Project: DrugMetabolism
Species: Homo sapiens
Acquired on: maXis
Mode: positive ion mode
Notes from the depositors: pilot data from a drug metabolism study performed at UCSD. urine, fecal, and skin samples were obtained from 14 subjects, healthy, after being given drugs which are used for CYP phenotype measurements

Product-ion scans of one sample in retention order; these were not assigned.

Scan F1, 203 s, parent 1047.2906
343.208:100
1047.287:32
328.220:23
344.211:19
1043.211:18
216.140:16
215.140:16
998.025:14
662.347:14
144.069:12
240.096:11
993.255:11
998.873:10
217.140:10

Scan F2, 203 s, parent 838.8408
343.209:100
215.141:47
187.142:27
344.212:26
427.295:20
328.222:18
254.157:13
272.172:12
247.142:10
489.271:10
219.147:10
277.117:10
358.207:9
329.225:9

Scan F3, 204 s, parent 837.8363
343.208:100
187.144:43
215.140:33
328.224:32
344.212:21
272.174:19
217.138:12
376.186:11
427.290:11
213.162:10
837.830:10
329.225:10
277.116:8
505.270:8

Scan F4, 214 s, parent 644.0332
270.894:100
160.006:92
317.106:72
500.852:70
133.084:62
231.119:62
441.687:62
450.276:62
411.247:58
429.051:58
552.830:57
173.131:51
376.923:51
624.984:49

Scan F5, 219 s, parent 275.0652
275.065:100
253.041:2
238.188:1
273.077:1
260.071:1

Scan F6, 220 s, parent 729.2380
517.153:100
499.143:32
518.158:29
500.146:9
269.048:8
519.159:6
323.081:5
275.065:4
287.058:4
501.151:3
305.069:3
241.054:2

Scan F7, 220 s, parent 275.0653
275.066:100
189.065:1
256.155:1
273.194:1
196.145:1
89.892:1
257.173:1
273.149:1

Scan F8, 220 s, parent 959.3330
517.153:100
499.142:35
518.157:28
729.238:13
500.145:10
730.243:6
519.157:6
269.048:3
501.151:3
521.148:2

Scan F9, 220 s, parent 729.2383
517.154:100
518.157:33
499.143:25
500.145:6
519.154:4
269.046:4
323.080:3
305.070:3
275.060:2
287.058:2

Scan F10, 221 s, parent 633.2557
633.257:100
299.139:32
429.163:18
430.185:13
300.142:13
253.135:9
275.061:8
287.139:8
459.359:7
327.132:7
511.862:7
267.073:7
400.160:7
241.139:6

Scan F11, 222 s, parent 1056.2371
1056.249:100
993.961:18
946.042:15
492.292:14
1049.689:14
275.065:13
183.145:12
576.269:12
732.443:11
903.095:11
963.201:11
452.231:11
829.243:11
849.110:11

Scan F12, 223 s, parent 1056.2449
1056.243:100
1052.394:27
1037.426:18
1042.860:18
762.883:14
973.545:14
727.118:13
685.085:13
1031.841:12
756.379:12
672.373:11
924.484:11
925.168:11
282.145:11

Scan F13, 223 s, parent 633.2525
633.255:100
299.136:16
386.992:15
218.960:13
207.110:12
454.855:11
459.351:11
146.974:11
302.120:10
308.135:10
361.397:10
477.014:10
468.985:9
539.123:9

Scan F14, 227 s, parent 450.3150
414.301:100
415.301:46
225.028:16
163.109:15
158.084:14
247.014:12
177.131:11
450.321:11
164.149:11
203.180:11
229.007:11
85.068:10
197.132:10
434.320:9

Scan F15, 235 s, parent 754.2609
299.138:100
584.265:68
585.262:23
300.136:21
423.234:16
450.118:12
727.939:10
132.991:10
452.113:10
489.145:10
588.524:9
428.707:9
576.943:9
286.125:9

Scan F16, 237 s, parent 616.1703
616.179:100
558.010:66
331.960:47
269.937:44
130.956:41
521.513:41
475.982:40
228.905:33
208.965:31
271.108:31
142.947:30
499.153:30
291.940:26
313.141:25

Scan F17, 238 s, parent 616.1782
475.996:100
540.005:96
613.006:88
331.953:81
114.959:70
477.988:70
557.166:65
374.929:61
571.833:61
254.136:60
312.924:60
244.923:58
287.159:58
257.226:56

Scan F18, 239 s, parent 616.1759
616.177:100
269.936:26
477.990:26
290.927:25
388.202:23
355.035:23
393.971:23
475.994:22
331.955:21
605.397:20
558.037:19
208.964:18
513.554:18
247.991:17

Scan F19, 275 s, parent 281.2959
281.298:100
147.049:12
223.134:12
170.970:10
263.091:10
137.094:9
237.880:9
257.086:9
260.099:8
125.131:7
183.136:7

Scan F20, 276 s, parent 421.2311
419.185:100
213.131:26
415.753:19
196.872:17
267.171:17
187.026:17
385.140:16
251.204:16
275.820:16
221.056:15
342.079:15
321.142:14
365.203:13
419.360:12

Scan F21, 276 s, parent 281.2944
281.293:100
83.085:12
213.043:10
170.997:9
190.168:7
263.232:7
222.042:7
262.202:7
80.949:6

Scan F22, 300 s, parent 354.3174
331.300:100
354.318:38
313.291:29
113.078:28
295.278:22
315.301:14
314.298:13
117.074:13
145.106:13
97.102:10
239.885:10
330.293:10
167.124:10
280.196:10

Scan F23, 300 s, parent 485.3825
431.353:100
466.361:87
319.257:55
299.285:45
443.339:45
467.374:45
255.199:44
263.235:44
347.256:44
404.344:39
305.192:37
447.338:37
277.939:35
307.235:35

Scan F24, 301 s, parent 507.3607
507.366:100
505.354:62
339.245:18
215.178:15
258.128:14
471.296:14
491.370:13
109.067:13
447.311:13
163.151:12
219.146:12
440.752:12
319.223:11
338.235:11

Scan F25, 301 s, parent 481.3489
481.349:100
479.366:23
339.247:20
467.373:18
479.322:17
424.352:13
377.854:11
228.950:10
449.371:10
273.226:10
318.248:9
153.130:8
165.127:8
249.208:8

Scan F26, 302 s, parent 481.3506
481.350:100
479.334:36
339.248:26
479.381:19
321.236:19
340.249:12
277.230:12
462.374:10
375.036:10
479.265:10
337.226:9
231.094:9
420.230:9
429.327:9

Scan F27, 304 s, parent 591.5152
573.500:100
591.513:56
574.509:43
243.211:39
588.547:31
589.501:28
553.372:23
335.186:23
317.184:22
589.554:17
575.510:15
520.207:14
395.163:14
323.196:14

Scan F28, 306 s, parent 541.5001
541.495:100
509.312:14
447.350:12
512.287:12
279.124:11
504.416:10
478.323:9
482.778:9
373.104:9
524.511:9
91.022:8
128.114:8
213.221:8
287.193:8

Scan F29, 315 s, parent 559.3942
559.395:100
557.377:56
339.246:10
179.178:9
283.186:8
337.230:7
373.277:7
151.145:7
545.453:6
557.516:6
338.241:6
132.101:6
205.194:6
556.207:6

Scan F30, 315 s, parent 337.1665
337.165:100
267.090:14
185.009:14
181.049:14
174.989:13
239.055:13
139.004:11
195.069:9
209.092:9
227.025:9
173.045:8
199.007:8
217.027:8
251.097:8

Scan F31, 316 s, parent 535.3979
339.251:100
535.399:75
533.381:23
340.254:22
219.134:4
532.364:4
497.320:3
465.390:3
484.406:3
304.107:3
499.385:3
211.140:3
235.130:3
373.282:3

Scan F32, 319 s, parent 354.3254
331.303:100
313.294:39
354.330:33
99.063:26
338.336:23
97.104:23
131.090:19
314.293:17
161.133:14
295.279:14
228.192:14
234.997:14
319.292:13
96.091:13

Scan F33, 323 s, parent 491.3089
491.311:100
489.351:78
321.239:71
268.131:28
427.360:21
154.134:21
347.258:20
437.335:20
273.182:20
251.193:19
119.086:18
175.148:18
209.118:17
430.364:16

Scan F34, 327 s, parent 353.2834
331.302:100
313.297:51
332.301:47
101.044:42
245.080:23
266.090:22
174.990:21
123.118:20
139.148:20
337.329:18
85.103:16
147.082:16
260.207:16
331.731:16

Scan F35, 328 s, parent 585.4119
361.231:100
585.412:40
362.237:15
337.237:8
582.396:7
225.081:6
583.406:6
247.179:5
582.340:5
227.129:5
258.073:5
327.224:5
470.311:5
391.217:4

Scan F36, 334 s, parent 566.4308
563.428:100
564.430:41
339.249:33
283.190:18
387.778:14
340.257:13
282.277:8
299.312:7
341.306:7
310.313:6
327.340:6
388.274:5
309.323:5
563.358:5

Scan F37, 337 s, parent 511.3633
511.362:100
472.339:19
473.446:17
256.262:16
131.077:14
184.039:14
205.008:13
231.161:12
413.739:12
293.886:12
323.190:11
350.276:11
457.397:11
171.066:11

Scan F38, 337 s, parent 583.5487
361.234:100
300.136:94
299.139:83
361.199:74
581.398:70
477.273:65
266.037:57
372.308:55
544.974:55
439.217:54
541.280:54
225.020:52
248.854:52
335.226:52

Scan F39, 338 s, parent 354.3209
331.306:100
313.292:50
354.324:48
332.303:21
77.006:20
99.063:16
147.082:15
135.084:14
296.297:14
335.323:11
131.091:11
314.292:11
349.303:11
202.168:10

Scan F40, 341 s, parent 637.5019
637.502:100
635.484:61
139.110:15
634.469:14
623.481:14
207.993:12
284.812:12
591.360:12
221.097:11
339.247:11
519.269:11
337.177:10
235.162:10
350.985:10

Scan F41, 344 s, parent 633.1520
633.150:100
373.100:17
631.450:6
224.070:6
371.101:6
374.101:6
355.069:6
372.103:5
225.050:5
357.068:5
631.358:4
356.074:4
358.064:4
449.128:3

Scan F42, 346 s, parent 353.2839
353.283:100
331.299:21
147.079:6
277.292:6
127.098:5
203.102:5
351.254:4
78.006:4
197.153:4
314.300:3
332.333:3
310.286:3
80.024:3
148.086:3

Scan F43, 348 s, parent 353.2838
331.303:100
113.079:34
131.092:29
112.062:27
80.020:25
313.290:24
209.067:23
293.129:23
77.004:22
123.117:21
351.237:20
332.301:19
349.318:19
305.229:17

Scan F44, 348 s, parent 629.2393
331.103:100
629.231:33
343.102:24
344.109:12
393.202:8
626.366:6
458.169:6
257.110:5
269.226:5
341.094:5
262.932:5
569.289:5
626.576:5
303.227:5

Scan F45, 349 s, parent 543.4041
543.401:100
261.143:58
540.529:18
541.386:17
325.220:13
137.134:10
137.052:9
386.950:8
479.459:8
390.760:7
319.225:7
256.881:7
541.220:7
245.151:6

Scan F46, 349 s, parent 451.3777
451.376:100
449.291:14
449.205:13
181.968:11
277.154:11
284.819:11
435.397:10
80.949:9
165.126:9
176.998:9
361.190:8
377.126:8
384.838:8
151.148:7

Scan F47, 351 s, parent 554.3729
551.626:100
552.290:15
551.430:14
515.447:14
552.435:14
552.649:14
151.151:13
95.086:12
551.513:12
109.103:11
434.411:11
225.096:10
549.631:10
229.042:10

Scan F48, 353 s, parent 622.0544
619.490:100
540.007:49
620.490:48
618.477:29
477.990:18
339.249:10
558.022:10
455.990:8
393.967:7
581.366:6
415.976:6
292.923:5
618.385:5
338.244:5

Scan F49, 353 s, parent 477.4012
441.381:100
95.087:82
361.274:77
475.396:77
254.826:75
121.102:73
303.243:73
402.338:73
475.481:70
389.356:68
203.030:61
310.136:61
83.087:59
96.090:57

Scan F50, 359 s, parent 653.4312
391.197:100
393.194:58
373.188:55
653.435:46
392.201:30
619.432:15
375.183:14
377.190:14
651.416:12
374.203:11
181.121:11
281.248:11
372.171:11
262.036:10

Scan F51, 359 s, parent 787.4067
619.494:100
620.497:73
618.483:26
339.251:24
617.471:16
621.474:10
721.404:8
618.084:7
715.132:7
621.541:7
690.353:7
778.797:6
391.803:6
673.486:6

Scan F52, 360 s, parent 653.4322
391.203:100
393.190:37
373.189:27
281.245:25
375.174:19
394.194:19
392.204:18
485.361:17
282.251:13
371.175:13
173.009:12
389.190:12
167.037:12
620.444:12

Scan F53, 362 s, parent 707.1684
707.169:100
356.068:11
361.033:11
344.018:8
569.414:6
446.118:6
563.389:6
293.173:6
439.054:6
593.425:6
635.409:6
386.218:5
431.089:5
705.524:5

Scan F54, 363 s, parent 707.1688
707.170:100
356.071:6
224.064:5
371.101:4
357.073:4
429.090:4
297.087:4
299.073:3
447.118:3
360.024:3
372.111:3
589.374:3
361.025:3
431.095:2

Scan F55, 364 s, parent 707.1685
707.169:100
223.065:4
371.109:3
297.084:3
372.108:3
373.099:3
447.111:2
356.068:2
355.065:2
446.116:2
298.079:2
357.063:2
287.017:2
431.094:2

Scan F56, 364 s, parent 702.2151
355.069:100
371.103:57
356.074:46
445.122:38
373.099:37
429.090:36
357.066:36
431.089:33
297.085:31
299.060:28
372.102:27
430.103:24
446.120:20
663.448:18

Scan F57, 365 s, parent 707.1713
707.167:100
224.065:8
373.102:8
359.022:6
437.216:5
371.096:5
162.906:5
357.064:5
209.027:4
445.124:4
595.274:4
235.163:4
671.210:4
82.941:3

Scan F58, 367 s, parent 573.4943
573.494:100
571.422:14
559.467:13
571.467:12
206.191:11
289.928:11
571.388:9
511.177:8
513.468:8
163.113:8
459.421:8
83.082:8
531.739:8
161.056:7

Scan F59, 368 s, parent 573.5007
573.500:100
405.368:24
321.243:15
193.116:13
252.204:12
209.160:11
536.644:11
252.180:10
560.492:10
82.947:10
162.908:10
207.198:10
487.388:10
265.255:10

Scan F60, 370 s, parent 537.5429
282.279:100
537.536:78
299.307:51
281.294:26
283.281:21
300.307:11
499.379:4
256.264:2
272.298:2

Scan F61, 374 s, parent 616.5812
616.587:100
339.247:70
337.246:58
558.023:40
287.946:34
290.928:30
341.205:29
475.988:27
560.528:27
244.848:26
345.983:25
614.633:25
329.952:25
400.099:25

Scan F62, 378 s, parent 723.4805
685.436:100
686.439:24
663.452:16
687.441:9
664.461:7
495.265:7
607.393:7
551.325:5
608.401:5
609.415:4
439.197:3
515.020:3
629.491:3
457.212:3

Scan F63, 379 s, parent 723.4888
685.436:100
686.439:41
663.457:11
664.459:8
607.392:7
687.439:7
495.264:6
190.904:3
721.539:3
664.511:3
133.983:2
384.255:2
453.240:2
226.953:2

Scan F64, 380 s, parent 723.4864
685.435:100
686.441:32
663.459:17
664.463:9
607.391:9
687.445:7
551.330:6
495.263:5
496.265:4
608.398:4
553.338:2

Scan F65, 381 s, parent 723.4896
685.439:100
686.438:34
663.455:14
664.461:10
551.333:8
687.437:5
607.411:4
439.199:4
607.382:3
608.387:3
496.274:3
552.327:3
441.201:2

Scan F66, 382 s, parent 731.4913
686.438:100
687.446:87
688.445:37
663.453:12
592.786:11
430.108:10
687.210:10
693.158:10
429.811:9
527.271:9
685.426:9
687.382:8
559.538:8
475.285:7

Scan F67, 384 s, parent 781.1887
781.191:100
355.075:12
371.103:11
116.108:11
300.070:10
429.093:7
314.098:6
769.001:6
199.095:6
378.902:6
520.147:6
276.832:5
398.729:5
432.103:5

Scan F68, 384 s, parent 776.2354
355.067:100
371.110:68
429.084:57
445.119:51
372.103:46
281.049:42
223.064:36
343.028:32
149.046:31
431.084:25
504.115:21
389.109:21
359.028:20
207.000:19

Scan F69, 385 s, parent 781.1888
781.186:100
371.100:7
445.123:5
355.071:5
356.070:5
341.018:5
372.097:5
373.099:4
375.104:4
281.052:4
446.113:4
298.083:3
158.966:3
447.115:3

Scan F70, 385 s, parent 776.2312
355.069:100
371.104:86
223.063:57
445.123:54
299.062:42
446.120:31
372.101:29
297.081:26
267.000:25
281.049:25
503.104:23
519.145:21
300.058:20
301.063:19

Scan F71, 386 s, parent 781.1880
781.185:100
372.098:7
373.100:6
371.098:6
447.113:6
299.067:6
297.087:6
356.065:5
374.095:4
355.076:4
445.111:4
281.054:4
359.025:4
360.026:3

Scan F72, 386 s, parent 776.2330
355.069:100
371.098:83
429.092:66
356.069:61
299.061:40
223.065:33
445.123:33
341.011:29
149.045:27
297.077:26
372.107:25
504.107:25
357.056:24
266.998:23

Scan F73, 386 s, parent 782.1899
782.185:100
663.449:8
357.068:8
664.401:8
355.071:7
371.104:7
372.122:6
488.335:6
779.197:5
453.367:5
254.829:4
348.977:4
519.150:4
599.608:4

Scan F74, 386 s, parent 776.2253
355.073:100
371.100:78
429.093:40
415.030:35
359.026:33
299.062:32
372.114:32
267.000:31
149.045:31
221.075:26
445.119:22
361.021:21
223.060:20
241.094:20

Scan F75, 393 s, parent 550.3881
525.950:100
259.863:96
120.986:94
505.458:91
201.012:89
216.929:83
242.844:79
380.853:79
299.356:77
249.183:74
309.040:74
324.124:74
225.057:72
229.030:72

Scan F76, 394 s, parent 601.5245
601.526:100
321.236:23
229.000:17
319.225:17
95.086:15
138.958:14
386.782:12
599.463:12
292.943:11
225.962:11
124.087:10
193.088:10
430.688:10
557.493:10

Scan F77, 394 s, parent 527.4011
527.406:100
190.900:33
525.419:15
80.947:15
346.931:9
240.846:9
471.211:9
465.046:8
342.777:8
271.127:7
339.112:7
367.137:7
409.799:7
197.990:7

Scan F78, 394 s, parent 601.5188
601.523:100
80.948:32
327.224:16
82.947:14
158.921:14
320.862:12
371.153:11
524.954:11
598.461:10
187.901:10
189.012:10
209.117:9
371.005:9
434.111:9

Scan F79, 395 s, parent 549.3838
549.384:100
493.318:27
372.965:22
206.901:21
196.869:21
494.941:21
508.003:21
129.986:20
469.291:20
493.982:19
425.897:18
258.785:18
198.859:16
414.782:15

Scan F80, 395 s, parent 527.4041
527.406:100
190.895:18
525.441:16
524.610:16
186.019:13
524.311:11
183.962:11
275.094:11
187.998:10
334.047:10
80.949:10
132.986:10
184.890:10
90.976:9

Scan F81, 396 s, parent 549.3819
298.346:100
549.377:74
547.478:48
353.266:44
336.268:35
373.233:31
533.497:31
225.222:31
177.090:28
198.876:28
507.084:28
197.081:26
376.730:26
317.129:25

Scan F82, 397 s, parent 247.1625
124.089:100
148.087:16
206.143:14
125.086:10
230.143:9
123.868:6
121.103:6
126.092:5
132.010:5
80.947:5
107.968:5
184.886:5
189.093:5
222.981:4

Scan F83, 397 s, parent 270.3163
270.319:100
169.047:10
216.183:7
241.064:6

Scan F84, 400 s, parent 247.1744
124.087:100
80.948:11
148.087:7
125.088:7
206.139:6
190.027:5
165.116:4
230.143:4
207.131:3
222.224:3
189.110:2
117.961:2

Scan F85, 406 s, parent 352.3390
329.324:100
330.328:42
352.343:36
80.949:13
75.028:12
105.076:11
183.158:8
125.135:8
223.089:8
236.966:8
327.297:8
189.164:7
348.333:7
99.113:7

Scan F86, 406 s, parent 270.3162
270.319:100
254.242:11
82.945:7
186.223:6
137.100:6
146.939:6
172.090:6

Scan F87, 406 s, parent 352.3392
329.325:100
330.323:28
311.318:15
170.998:12
75.030:12
158.965:10
286.887:9
123.044:9
90.977:9
127.092:9
281.264:8
99.064:8
287.277:8
309.301:8

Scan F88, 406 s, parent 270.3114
270.313:100
186.218:14
195.783:8
80.951:7
81.067:6
81.957:4

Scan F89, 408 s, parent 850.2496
371.105:100
355.067:52
372.096:37
373.111:27
149.044:27
223.062:25
281.054:22
356.082:21
373.075:19
688.107:18
374.114:18
360.065:17
445.121:17
520.148:15

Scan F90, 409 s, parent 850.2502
355.069:100
371.097:94
372.102:46
373.096:40
429.090:36
445.120:36
341.021:33
356.068:33
446.115:30
226.042:28
80.951:25
281.050:25
357.062:24
299.059:23

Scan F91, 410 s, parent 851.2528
371.104:100
355.071:87
356.067:73
297.081:68
373.104:51
299.058:48
341.021:47
281.050:44
446.118:40
300.058:36
356.102:36
429.093:33
357.064:33
431.088:30
